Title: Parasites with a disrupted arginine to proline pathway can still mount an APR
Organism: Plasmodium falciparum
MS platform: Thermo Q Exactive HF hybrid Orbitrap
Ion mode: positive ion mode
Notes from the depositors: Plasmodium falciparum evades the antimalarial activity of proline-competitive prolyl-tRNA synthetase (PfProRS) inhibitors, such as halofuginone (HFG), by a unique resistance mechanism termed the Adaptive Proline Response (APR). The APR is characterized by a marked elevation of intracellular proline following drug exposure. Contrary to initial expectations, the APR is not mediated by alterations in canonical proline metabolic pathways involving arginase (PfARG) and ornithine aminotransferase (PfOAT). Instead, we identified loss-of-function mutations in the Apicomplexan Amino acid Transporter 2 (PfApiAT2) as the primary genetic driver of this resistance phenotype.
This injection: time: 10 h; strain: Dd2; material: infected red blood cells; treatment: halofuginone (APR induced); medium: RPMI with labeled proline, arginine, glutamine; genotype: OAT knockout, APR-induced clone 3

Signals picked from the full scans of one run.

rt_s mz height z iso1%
547 158.027 1.6e6 - -
547 140.068 1.0e6 - -
548 144.982 2.3e6 1 5
548 182.985 2.0e6 - -
548 124.087 9.2e5 - -
548 142.026 7.5e5 - -
548 156.042 5.7e5 - -
548 151.035 6.3e5 - -
548 84.960 3.0e6 - -
549 140.068 1.5e6 - -
549 156.042 7.4e5 - -
549 159.969 9.2e5 1 2
549 172.956 7.7e5 - -
549 287.888 7.4e5 - -
549 97.969 5.4e5 - -
549 113.964 5.1e5 - -
549 98.512 4.3e5 - -
550 196.170 3.1e6 - -
550 100.076 3.0e6 - -
550 187.225 1.4e6 - -
550 143.997 1.1e6 - -
550 124.087 9.0e5 - -
550 265.177 4.2e5 1 17
550 84.960 2.9e6 - -
550 102.128 9.9e5 - -
550 156.042 5.6e5 1 9
550 142.026 9.8e5 - -
551 146.980 6.5e5 - -
551 124.087 9.4e5 - -
552 140.068 1.0e6 - -
552 141.000 7.2e5 - -
552 158.027 2.0e6 - -
552 184.986 7.3e5 - -
552 74.096 3.6e6 - -
552 141.959 3.6e6 - -
553 162.112 5.0e5 - -
554 142.026 1.1e6 - -
554 143.997 1.0e6 1 4
554 195.088 4.8e5 - -
554 74.096 3.4e6 - -
555 143.997 9.4e5 - -
555 100.076 2.9e6 - -
555 102.128 1.0e6 - -
555 130.159 6.9e5 - -
555 84.960 2.5e6 - -
555 187.225 1.4e6 - -
555 144.982 1.1e6 - -
555 124.087 8.5e5 - -
555 182.985 6.4e5 - -
555 146.980 5.4e5 - -
556 74.096 3.1e6 - -
556 199.189 4.9e5 - -
556 84.960 2.4e6 - -
557 158.027 1.7e6 - -
557 182.985 6.1e5 - -
557 195.088 4.4e5 - -
558 157.170 2.0e6 - -
558 131.118 5.8e5 - -
558 84.960 2.6e6 - -
558 143.997 8.4e5 - -
558 130.159 6.9e5 - -
558 100.076 3.1e6 - -
558 194.115 6.9e5 - -
559 124.087 8.6e5 - -
559 146.980 4.3e5 - -
559 130.159 6.4e5 - -
559 131.118 5.7e5 - -
559 143.997 8.2e5 - -
559 102.128 1.0e6 - -
559 142.026 8.0e5 - -
559 118.065 6.1e5 - -
560 157.170 3.0e6 1 10
560 141.000 6.6e5 - -
560 158.027 1.9e6 - -
561 74.096 3.6e6 - -
561 187.225 1.3e6 - -
561 102.128 1.0e6 - -
561 124.087 9.2e5 - -
561 172.133 7.4e5 - -
561 144.982 8.6e5 - -
561 123.056 4.1e5 - -
561 199.101 1.2e6 - -
562 167.013 3.0e6 - -
562 187.225 1.4e6 - -
562 294.198 9.3e5 1 12
562 142.026 7.7e5 - -
562 176.116 6.8e5 - -
562 353.231 1.5e6 1 10
562 664.116 1.5e6 1 22
562 178.116 9.8e5 1 6
562 143.997 7.3e5 - -
562 123.056 5.5e5 1 9
562 351.230 5.4e5 1 19
562 142.026 7.0e5 - -
562 118.065 6.1e5 - -
563 130.098 4.3e5 - -
563 196.170 3.2e6 1 15
563 172.133 7.4e5 - -
564 100.076 3.2e6 - -
564 158.027 1.7e6 - -
